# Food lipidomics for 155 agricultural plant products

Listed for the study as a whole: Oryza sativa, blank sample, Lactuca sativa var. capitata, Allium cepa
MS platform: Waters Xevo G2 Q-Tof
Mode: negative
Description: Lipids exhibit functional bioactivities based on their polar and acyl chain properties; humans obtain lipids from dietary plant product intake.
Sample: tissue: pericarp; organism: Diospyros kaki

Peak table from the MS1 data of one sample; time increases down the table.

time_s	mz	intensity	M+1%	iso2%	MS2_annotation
349	669.453	6.6e2	-	-
349	197.809	7.2e2	-	-
349	1055.744	5.3e2	-	-
350	857.653	8.3e2	-	-
350	800.622	7.0e2	-	-
351	545.460	3.8e3	50	11
351	219.848	5.5e2	-	-
351	109.041	7.2e2	-	-
352	857.642	5.5e2	-	-
353	669.459	5.7e2	-	-
354	695.460	8.8e2	-	-
355	1029.725	2.1e3	74	-
355	1019.705	6.4e2	-	-
356	710.635	9.1e2	-	-
356	1031.734	5.6e2	46	-
356	728.626	5.5e2	-	-
356	740.645	6.3e2	-	-
357	885.676	5.5e2	-	-
358	757.618	5.7e2	-	-
358	883.671	2.1e3	65	-
358	602.495	1.7e3	23	-
358	670.453	5.3e2	-	-
359	601.487	3.7e3	-	-
359	197.808	5.2e2	-	-
359	219.850	6.3e2	-	-
361	195.812	5.6e2	-	-
362	885.678	5.9e2	-	-
362	857.652	7.9e2	58	-
363	437.436	1.0e3	31	-
365	622.469	2.0e3	-	-
365	559.475	1.8e4	44	8	C36H63O4-
365	180.841	1.6e3	-	-
365	695.471	6.2e2	-	-
366	719.458	2.2e3	54	-
366	623.475	6.9e2	29	-
367	561.479	1.3e3	-	-
367	883.672	9.9e2	-	-
370	158.976	1.2e3	-	-
371	859.672	4.6e3	54	20
371	1003.751	5.5e2	-	-
371	158.974	1.6e3	-	-
371	849.642	1.0e3	79	-
371	695.478	7.3e2	-	-
373	176.844	1.4e3	-	-
374	180.843	7.5e2	-	-
374	877.662	1.1e3	50	-
374	875.660	1.6e3	-	-
375	875.651	1.2e3	-	-
376	885.686	6.6e3	57	23
376	876.663	1.3e3	-	-
376	902.679	1.2e3	42	-
377	1033.747	6.4e2	-	-
377	1033.757	5.4e2	30	-
377	695.464	5.4e2	29	-
379	451.454	8.8e3	36	8
380	573.496	9.8e2	-	-
380	573.487	8.7e2	-	-
380	195.808	5.7e2	-	-
381	531.405	1.5e3	46	-
383	180.840	7.4e2	-	-
384	1006.779	7.1e2	-	-
385	107.025	6.4e2	-	-
386	697.481	6.2e2	-	-
387	109.041	6.9e2	-	-
388	1033.756	2.0e3	58	-
388	629.514	8.3e2	-	-
388	695.459	5.4e2	-	-
389	1034.756	1.1e3	-	-
389	180.842	7.8e2	-	-
390	695.469	5.8e2	-	-
391	180.838	7.9e2	-	-
392	669.450	5.3e2	-	-
392	671.470	5.3e2	-	-
393	195.813	1.1e3	-	-
394	299.204	5.4e2	-	-
395	587.507	3.6e3	-	-
395	195.809	6.3e2	-	-
395	747.488	5.3e2	-	-
396	763.605	4.9e3	70	-
396	588.511	2.3e3	-	-
396	826.592	6.0e2	-	-
396	545.423	7.2e2	-	-
397	180.842	7.8e2	-	-
399	100.934	1.6e3	-	-
399	669.456	5.2e2	-	-
400	197.809	5.4e2	-	-
401	109.041	6.2e2	-	-
401	180.839	6.2e2	-	-
406	180.843	6.6e2	-	-
407	159.980	5.3e2	-	-
410	585.454	5.9e2	31	-
410	695.467	5.4e2	-	-
410	697.485	5.6e2	40	-
411	197.808	6.3e2	-	-
412	559.439	1.7e4	44	10
412	479.485	6.3e3	35	8
417	178.843	2.2e3	-	-
417	109.040	6.5e2	-	-
419	180.840	8.3e2	-	-
420	695.474	5.3e2	-	-
420	158.977	1.2e3	-	-
423	109.041	9.3e2	-	-
423	669.454	5.9e2	-	-
424	158.976	1.1e3	-	-
424	299.202	6.9e2	17	-
425	221.842	6.4e2	-	-
425	574.453	7.5e2	-	-
426	573.454	2.0e3	-	-
428	180.839	6.3e2	-	-
430	109.040	6.9e2	-	-
431	176.845	1.2e3	-	-
432	197.811	6.9e2	-	-
432	695.465	6.6e2	35	-
435	322.712	5.3e2	-	-
439	109.040	6.0e2	-	-
441	587.470	1.1e4	44	9
442	158.974	7.3e2	-	-
444	507.516	7.5e2	-	-
444	109.042	7.7e2	13	-
447	158.977	1.3e3	-	-
450	180.840	9.3e2	-	-
454	601.486	6.3e2	-	-
458	158.975	1.2e3	-	-
461	243.895	5.7e2	-	-
462	158.978	1.1e3	18	-
463	197.808	5.8e2	-	-
465	777.674	6.3e2	-	-
465	197.811	7.0e2	-	-
467	180.838	7.4e2	-	-
467	777.667	6.3e2	-	-
468	176.845	1.1e3	-	-
468	180.841	5.7e2	-	-
469	615.500	2.8e3	44	12
469	862.689	5.6e2	67	-
470	158.976	1.0e3	-	-
471	749.621	1.5e3	-	-
472	748.619	2.9e3	-	-
473	299.204	6.2e2	-	-
473	197.807	5.5e2	-	-
474	219.846	5.2e2	-	-
475	176.845	9.6e2	-	-
475	180.841	8.8e2	-	-
475	197.806	5.3e2	-	-
477	158.977	1.0e3	-	-
481	180.841	8.0e2	-	-
485	144.882	7.5e2	-	-
486	109.042	6.4e2	-	-
487	158.975	1.2e3	-	-
487	180.840	9.5e2	-	-
492	805.713	1.2e3	-	-
492	180.839	5.5e2	-	-
492	109.043	5.5e2	-	-
493	195.812	8.5e2	-	-
493	299.203	7.2e2	22	-
494	805.705	1.4e3	68	24
496	180.841	8.2e2	-	-
496	204.932	7.8e2	-	-
496	669.448	5.8e2	-	-
499	180.842	7.1e2	-	-
500	158.976	1.1e3	-	-
502	219.846	6.6e2	-	-
503	180.841	8.4e2	-	-
505	299.200	7.7e2	-	-
506	109.041	5.8e2	-	-
506	176.844	1.4e3	-	-
510	669.450	6.6e2	-	-
512	197.810	6.0e2	-	-
513	180.840	1.0e3	-	-
516	180.841	9.0e2	-	-
519	180.840	1.1e3	-	-
519	180.837	5.9e2	-	-
520	109.040	7.8e2	-	-
523	833.740	9.2e2	57	-
524	197.810	7.6e2	-	-
525	833.750	7.3e2	-	-
526	180.840	1.1e3	-	-
526	299.203	7.0e2	-	-
532	100.933	1.3e3	-	-
533	109.040	5.8e2	-	-
534	180.842	6.8e2	-	-
536	299.202	9.5e2	-	-
539	195.807	6.3e2	-	-
540	176.843	1.3e3	-	-
540	158.975	1.3e3	-	-
541	299.203	7.7e2	-	-
547	109.040	6.5e2	-	-
547	695.461	6.2e2	-	-
548	180.841	7.8e2	-	-
550	299.204	5.7e2	-	-
554	109.041	6.1e2	-	-
554	861.769	6.0e2	-	-
554	299.200	6.9e2	-	-
555	180.839	1.0e3	-	-
560	109.037	7.0e2	-	-
561	299.199	6.7e2	-	-
562	219.848	6.3e2	-	-
562	142.884	5.9e2	-	-
566	180.840	1.0e3	-	-
566	109.040	7.0e2	-	-
569	695.477	5.7e2	-	-
